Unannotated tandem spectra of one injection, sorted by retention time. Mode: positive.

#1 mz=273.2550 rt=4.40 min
230.2535|100, 231.2511|22, 212.2397|21, 199.1325|16, 130.9101|9, 131.9174|9, 183.9361|8, 198.1256|8, 85.1051|8, 130.0706|6, 185.1112|6, 149.9388|5, 151.9253|5, 165.9330|5

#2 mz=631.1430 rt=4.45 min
163.0390|100, 207.0698|77, 237.0817|59, 193.0534|37, 429.1201|16, 207.0842|16, 149.0303|13, 341.0751|12, 306.2811|8, 174.1281|7, 430.1093|7, 292.1292|6, 445.2011|6, 612.9856|6

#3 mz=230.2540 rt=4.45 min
151.0414|100, 95.0534|47, 77.0410|23, 108.0239|14, 105.0348|11, 123.0456|8, 109.0237|7, 128.0685|7, 199.0409|5, 149.0700|5, 131.0587|4, 132.9075|4, 121.9246|4, 153.0439|4

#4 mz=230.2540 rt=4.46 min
151.0421|100, 152.0436|44, 105.0352|43, 95.0508|20, 131.8950|18, 80.0247|16, 108.0253|15, 81.0728|12, 152.0742|8, 151.8605|8, 65.0378|7, 215.0741|6, 86.0961|5, 96.0471|5

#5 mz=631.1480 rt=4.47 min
207.0685|100, 193.0552|58, 163.0427|44, 237.0834|43, 164.0432|36, 399.1117|27, 208.0709|26, 385.0871|20, 238.0850|17, 149.0254|16, 217.7663|11, 355.0926|11, 269.0479|10, 194.0498|9

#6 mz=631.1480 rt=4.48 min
207.0696|100, 237.0804|64, 193.0550|28, 163.0410|26, 208.0646|18, 208.0814|17, 430.1129|14, 149.0267|13, 399.1139|13, 341.0643|11, 149.0433|10, 135.0478|9, 238.0849|9, 208.0702|9

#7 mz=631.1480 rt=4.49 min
207.0667|100, 237.0746|74, 193.0543|22, 567.7004|22, 163.0390|18, 237.0871|17, 571.2875|8, 399.1193|8, 385.1109|7, 429.1178|7, 307.2734|5, 266.2261|5, 278.1524|5, 330.1805|5

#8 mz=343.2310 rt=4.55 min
343.2270|100, 258.9017|18, 209.8798|4, 276.9057|4, 268.9129|4, 243.0989|3, 196.9102|3, 118.0695|3, 160.1274|3, 283.1298|3, 119.0884|2, 240.2384|2, 254.0981|2, 269.8438|2

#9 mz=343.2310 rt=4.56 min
343.2281|100, 258.9021|19, 182.0876|18, 204.0616|12, 276.9138|9, 88.0819|6, 160.0729|6, 228.9704|6, 209.8705|6, 229.0953|6, 240.0955|5, 108.0921|4, 123.1142|4, 139.0585|4

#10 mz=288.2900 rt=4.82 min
249.1842|100, 233.1603|50, 203.1088|41, 219.1429|21, 217.1212|10, 107.0524|7, 88.0779|6, 131.0887|5, 217.1672|5, 133.0661|5, 203.1408|5, 105.0706|5, 121.9089|4, 70.0677|4

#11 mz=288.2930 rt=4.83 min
249.1888|100, 233.1566|64, 203.1110|27, 191.1118|14, 175.0774|12, 234.1607|12, 250.1911|9, 217.1176|7, 217.1360|6, 228.7545|6, 175.0933|6, 161.0894|6, 149.0643|5, 119.0911|5

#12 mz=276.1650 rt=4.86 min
260.1319|100, 186.0941|40, 261.1381|34, 276.1639|24, 149.9104|21, 202.1259|21, 132.9047|16, 187.1003|13, 220.1002|12, 133.9186|11, 203.1353|10, 146.0662|8, 262.1454|7, 147.0723|7

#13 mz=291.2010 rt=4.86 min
249.1885|100, 233.1567|60, 203.1096|23, 250.1936|14, 217.1240|13, 234.1609|10, 219.1399|8, 191.1114|7, 133.0680|5, 175.0806|3, 204.1111|3, 147.0840|2, 251.1918|2, 105.0715|2

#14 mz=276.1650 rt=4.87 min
260.1329|100, 261.1369|39, 186.0942|34, 146.0630|19, 187.1039|13, 246.1150|12, 203.1314|12, 133.9124|12, 149.9076|10, 202.1259|7, 167.9199|6, 160.1134|6, 151.9263|6, 150.9141|6

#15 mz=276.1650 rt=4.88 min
260.1314|100, 261.1376|39, 202.1263|33, 186.0956|31, 203.1351|27, 276.1627|24, 133.9147|18, 187.0996|18, 246.1154|14, 146.0625|13, 132.9090|11, 188.1061|9, 150.9200|8, 220.0990|7

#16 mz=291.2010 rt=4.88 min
249.1889|100, 233.1570|60, 203.1099|21, 250.1935|16, 219.1418|13, 217.1252|10, 234.1604|8, 175.0804|6, 191.1125|5, 217.1590|4, 133.0672|3, 218.1346|3, 91.0576|2, 204.1090|2

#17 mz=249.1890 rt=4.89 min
233.1548|100, 203.1093|80, 249.1903|74, 149.9042|65, 175.0753|60, 132.9066|35, 217.1235|27, 150.9139|23, 219.1390|23, 204.1130|18, 128.0607|15, 116.0642|13, 205.1081|13, 191.1052|13

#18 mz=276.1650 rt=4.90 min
260.1321|100, 261.1380|38, 186.0963|35, 276.1638|34, 202.1288|24, 133.9133|22, 203.1297|18, 132.9057|16, 149.9110|15, 246.1117|14, 172.0795|12, 262.1380|9, 173.0829|9, 189.1136|7

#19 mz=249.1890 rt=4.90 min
203.1117|100, 149.9081|63, 132.9050|56, 233.1597|44, 191.1082|26, 175.0817|22, 167.9179|20, 133.0693|17, 217.1243|16, 84.0640|15, 147.0816|14, 191.1237|13, 119.0550|13, 121.0652|12

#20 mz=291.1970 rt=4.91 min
249.1894|100, 233.1567|72, 250.1906|24, 203.1089|17, 219.1416|11, 217.1254|10, 234.1585|9, 218.1295|5, 217.1601|4, 191.1094|3, 161.0915|2, 204.1134|2, 147.0802|2, 105.0728|2

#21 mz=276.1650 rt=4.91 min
260.1298|100, 132.9048|33, 186.0932|29, 133.9138|26, 276.1611|23, 187.1006|23, 261.1382|22, 203.1314|19, 149.9081|17, 202.1246|17, 220.1017|15, 246.1139|13, 172.0800|10, 150.9238|6

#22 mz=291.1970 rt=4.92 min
249.1885|100, 233.1550|54, 203.1094|27, 250.1876|18, 217.1276|13, 219.1384|9, 217.1636|8, 91.0520|5, 171.1257|4, 119.0857|4, 220.1470|4, 149.0682|4, 191.1110|4, 234.1459|4

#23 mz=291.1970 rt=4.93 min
249.1900|100, 233.1555|60, 250.1901|39, 175.0775|12, 203.1107|12, 191.1080|11, 121.1037|9, 219.1419|9, 234.1617|8, 132.0939|7, 203.1537|6, 133.0710|5, 217.1239|5, 186.0363|5

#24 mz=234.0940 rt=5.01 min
204.0851|100, 178.0801|79, 206.0972|48, 103.0561|48, 77.0413|26, 217.0853|24, 180.0863|22, 179.0931|21, 205.0895|19, 216.0808|15, 232.0788|12, 165.0711|11, 128.0521|11, 205.1145|10

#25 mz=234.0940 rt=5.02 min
206.1026|100, 204.0857|79, 178.0815|60, 179.0942|52, 205.0927|43, 103.0560|32, 128.0512|24, 217.0945|21, 77.0413|18, 151.0566|17, 131.0558|16, 132.9079|15, 216.0934|12, 180.0970|12

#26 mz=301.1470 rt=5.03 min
91.0565|100, 250.0878|22, 200.9257|12, 166.0805|9, 133.1068|9, 211.1550|8, 230.1227|7, 165.0698|7, 157.1081|7, 117.0634|6, 131.0770|6, 185.0896|6, 188.8718|6, 190.1843|6

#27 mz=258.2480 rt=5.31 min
72.0480|100, 230.2503|83, 212.2372|51, 213.2486|28, 240.2332|22, 71.0870|19, 124.0834|12, 241.2416|9, 57.0736|8, 74.0584|7, 70.0721|6, 197.1167|6, 217.1225|6, 138.9544|6

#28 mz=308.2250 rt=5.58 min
209.8753|100, 227.8891|22, 210.8817|16, 207.8847|6, 209.9023|6, 123.0444|5, 137.0720|5, 250.9073|5, 228.8880|5, 246.0166|5, 192.8719|4, 91.0581|4, 107.0911|4, 246.8973|3

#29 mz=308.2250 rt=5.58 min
209.8759|100, 210.8804|28, 227.8892|17, 211.8785|6, 192.8735|5, 228.8926|4, 250.9051|4, 123.0815|3, 268.2323|3, 138.0703|3, 115.0449|2, 251.9157|2, 245.8937|2, 223.1168|2

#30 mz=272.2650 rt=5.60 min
230.2516|100, 212.2388|63, 231.2564|20, 88.0489|7, 254.2453|7, 87.0451|6, 99.0321|4, 112.0797|4, 214.2436|4, 147.9081|4, 86.1005|4, 97.0998|4, 130.9141|4, 255.2455|4

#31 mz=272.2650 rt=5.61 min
230.2513|100, 212.2422|38, 231.2574|16, 87.0478|10, 117.0782|5, 254.2554|5, 71.0891|5, 213.2393|5, 130.9050|4, 86.0569|4, 258.1337|3, 165.9780|3, 151.0645|3, 223.1313|2

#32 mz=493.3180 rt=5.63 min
493.3192|100, 171.0687|10, 435.2808|3, 155.0721|3, 350.8067|2, 382.1819|2, 381.2011|2, 484.8871|2, 156.0776|1, 215.0928|1, 422.2269|1, 142.0647|1, 244.1337|1, 243.1221|1

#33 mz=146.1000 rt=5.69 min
105.9564|100, 62.9322|99, 64.9291|83, 103.9621|48, 91.0550|13, 139.0526|8, 102.0970|8, 77.0425|7, 99.0249|7, 129.0760|7, 104.9594|6, 85.0101|6, 105.0566|6, 67.0335|6

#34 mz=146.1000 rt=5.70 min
64.9302|100, 62.9316|92, 105.9572|81, 103.9568|25, 130.0708|15, 102.0445|12, 119.0754|11, 91.0530|8, 98.0498|8, 142.0639|8, 64.9974|7, 109.0154|6, 128.0589|6, 122.0569|5

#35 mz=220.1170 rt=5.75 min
115.0570|100, 143.0754|93, 128.0646|85, 116.0641|22, 204.0852|16, 218.0979|10, 202.0809|10, 129.0689|10, 142.0669|8, 144.0791|7, 217.0913|7, 127.0574|6, 203.0838|6, 205.0907|4

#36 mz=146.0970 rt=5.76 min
62.9320|100, 103.9589|67, 64.9315|54, 105.9551|27, 64.9227|15, 144.0853|11, 91.0576|11, 106.9599|9, 126.0493|8, 128.0553|8, 131.0817|7, 142.0708|7, 92.0611|5, 89.0450|5

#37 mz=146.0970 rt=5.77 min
64.9300|100, 62.9326|82, 105.9570|38, 103.9564|34, 123.0621|14, 131.0751|13, 91.0584|12, 103.9642|10, 63.9962|7, 68.0121|7, 80.9427|7, 117.0578|6, 64.0294|6, 141.0591|6

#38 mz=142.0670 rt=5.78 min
115.0561|100, 62.9323|45, 103.9576|39, 116.0573|22, 116.0693|13, 89.0411|8, 142.0700|7, 77.0426|6, 114.9764|5, 126.0486|4, 117.0548|4, 91.0590|3, 103.0570|2, 114.0465|2

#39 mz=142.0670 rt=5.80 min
115.0577|100, 116.0627|22, 103.9596|18, 62.9307|15, 142.0667|13, 89.0374|6, 126.0526|5, 78.0423|3, 102.0451|3, 77.0457|3, 89.0446|2, 117.0584|2, 76.0335|2, 103.0506|2

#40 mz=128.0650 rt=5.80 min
128.0637|100, 102.0483|76, 78.0475|20, 126.0465|14, 103.0516|9, 77.0328|5, 77.0413|5, 76.0339|4, 91.0593|3, 65.0402|3, 74.0225|3, 113.0405|3, 101.0416|2, 62.0189|2

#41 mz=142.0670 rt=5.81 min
115.0569|100, 62.9315|34, 103.9579|16, 116.0637|13, 89.0403|6, 126.0496|4, 117.0681|3, 114.0483|3, 140.0524|2, 115.0966|2, 142.0697|2, 62.9876|2, 76.0345|1

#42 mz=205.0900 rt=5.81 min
203.0771|100, 176.0637|88, 177.0681|65, 151.0591|57, 78.9852|31, 178.0721|28, 202.0775|23, 166.0637|11, 178.0611|10, 175.0544|9, 84.9631|9, 190.9670|9, 150.1277|8, 150.0418|8

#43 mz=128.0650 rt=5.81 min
128.0654|100, 102.0485|85, 126.0475|23, 77.0409|19, 78.0499|14, 103.0511|12, 78.0420|6, 101.0385|5, 76.0316|5, 74.0191|5, 86.0185|5, 122.9710|3, 98.0159|3, 79.0489|2

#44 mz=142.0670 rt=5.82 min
115.0568|100, 116.0620|40, 62.9316|23, 103.9598|16, 89.0403|12, 142.0701|9, 90.0443|5, 117.0586|4, 91.0527|3, 88.0321|3, 62.9778|2, 104.9613|2, 128.0649|1, 102.0542|1

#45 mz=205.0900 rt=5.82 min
176.0653|100, 177.0676|47, 203.0852|41, 205.0862|40, 202.0683|31, 150.0514|24, 203.0717|21, 151.0587|18, 152.0629|17, 120.9559|14, 178.0725|11, 84.9615|9, 175.0559|9, 78.9851|8

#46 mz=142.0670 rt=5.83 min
115.0559|100, 62.9322|30, 103.9585|20, 116.0633|20, 89.0419|5, 91.0552|4, 88.0314|3, 127.0547|3, 77.0427|2, 126.0519|2, 78.0435|2, 86.0209|1, 131.1277|1, 78.0507|1

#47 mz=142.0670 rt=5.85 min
115.0576|100, 62.9328|79, 103.9574|60, 116.0634|41, 117.0539|16, 142.0706|14, 89.0410|6, 116.0497|5, 84.9296|4, 86.0161|3, 127.0515|3, 77.0391|3, 91.0607|3

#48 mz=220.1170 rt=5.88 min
115.0566|100, 143.0755|93, 128.0647|81, 92.0508|36, 116.0625|18, 204.0855|12, 218.0981|10, 202.0793|9, 144.0797|8, 129.0693|8, 142.0685|7, 203.0853|7, 93.0595|6, 220.1143|6

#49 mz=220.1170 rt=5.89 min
143.0756|100, 115.0568|95, 128.0643|88, 92.0516|28, 116.0632|25, 204.0853|12, 93.0591|11, 217.0903|10, 218.0969|9, 202.0794|9, 129.0676|6, 127.0565|6, 144.0806|6, 142.0666|6

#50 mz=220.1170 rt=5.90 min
115.0558|100, 143.0757|76, 128.0649|74, 92.0518|24, 116.0641|21, 204.0836|15, 218.0972|12, 127.0568|10, 202.0803|10, 217.0932|9, 144.0794|9, 65.0409|6, 129.0666|6, 93.0582|4

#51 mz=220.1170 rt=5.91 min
143.0761|100, 128.0649|94, 115.0567|84, 92.0524|33, 116.0638|19, 202.0843|13, 217.0934|10, 65.0421|9, 204.0834|9, 144.0772|9, 127.0575|8, 218.1012|8, 142.0672|7, 93.0594|6

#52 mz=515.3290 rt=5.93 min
456.7945|100, 475.8104|20, 311.1480|18, 224.1060|15, 353.2611|15, 474.8132|15, 169.0996|14, 231.1145|14, 270.7986|14, 503.2824|14, 398.8374|14, 410.8608|14

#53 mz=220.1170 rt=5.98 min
115.0559|100, 143.0762|90, 128.0646|78, 92.0515|15, 204.0825|13, 65.0420|12, 129.0706|11, 203.0904|10, 116.0648|10, 218.1010|8, 127.0593|8, 217.0845|6, 218.1293|5, 205.0910|5

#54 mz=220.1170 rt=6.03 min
143.0771|100, 115.0574|93, 128.0651|57, 92.0529|24, 65.0435|22, 217.0916|20, 204.0720|17, 202.0790|14, 122.9429|14, 116.0674|13, 204.0898|10, 204.0814|10, 93.0591|9, 120.9571|8

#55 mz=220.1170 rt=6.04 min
115.0560|100, 143.0764|69, 144.0791|47, 128.0694|37, 92.0517|19, 116.0648|18, 145.0660|17, 218.0998|13, 122.9552|12, 126.0218|12, 220.1190|10, 117.0732|10, 205.0876|9, 129.0708|9

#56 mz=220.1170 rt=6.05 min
115.0574|100, 128.0647|95, 143.0778|87, 116.0565|27, 129.0633|14, 191.0868|9, 203.0947|8, 138.0172|8, 116.0654|7, 94.0717|6, 217.1013|6, 94.9461|6, 220.1152|6, 121.0693|6

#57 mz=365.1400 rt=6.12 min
208.9704|100, 208.0053|61, 105.0353|53, 164.9750|45, 151.1113|40, 350.8933|38, 107.0923|32, 282.0789|32, 147.9770|29, 152.0752|28, 149.9780|27, 148.9746|26, 174.1450|26, 216.9326|26

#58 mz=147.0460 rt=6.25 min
64.9310|100, 105.9539|49, 86.0959|20, 107.0791|8, 121.9735|6, 67.0221|6, 79.0404|6, 63.9304|6, 105.0781|6, 67.0323|5, 61.9271|5, 64.9625|5, 122.9677|5

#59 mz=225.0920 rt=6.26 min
105.0356|100, 77.0407|55, 106.0366|11, 68.9982|11, 78.0433|6, 98.9630|5, 78.9883|4, 106.0445|3, 103.0917|3, 116.0619|2, 91.0535|2, 182.0713|1, 187.0557|1, 105.1213|1

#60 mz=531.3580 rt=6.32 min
531.3576|100, 474.8212|14, 170.1109|8, 168.1082|7, 457.8006|5, 254.2530|5, 229.1360|4, 142.9438|4, 334.2278|4, 456.8042|4, 475.8177|3, 488.4991|3, 83.0631|3, 229.8600|3

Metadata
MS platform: Xevo G2 Q-Tof
Study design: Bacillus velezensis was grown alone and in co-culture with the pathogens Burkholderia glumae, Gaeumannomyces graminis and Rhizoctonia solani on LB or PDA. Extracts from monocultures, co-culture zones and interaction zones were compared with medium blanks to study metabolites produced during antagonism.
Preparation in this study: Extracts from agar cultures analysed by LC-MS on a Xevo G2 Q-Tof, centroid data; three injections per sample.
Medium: LB
Run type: medium control
Project: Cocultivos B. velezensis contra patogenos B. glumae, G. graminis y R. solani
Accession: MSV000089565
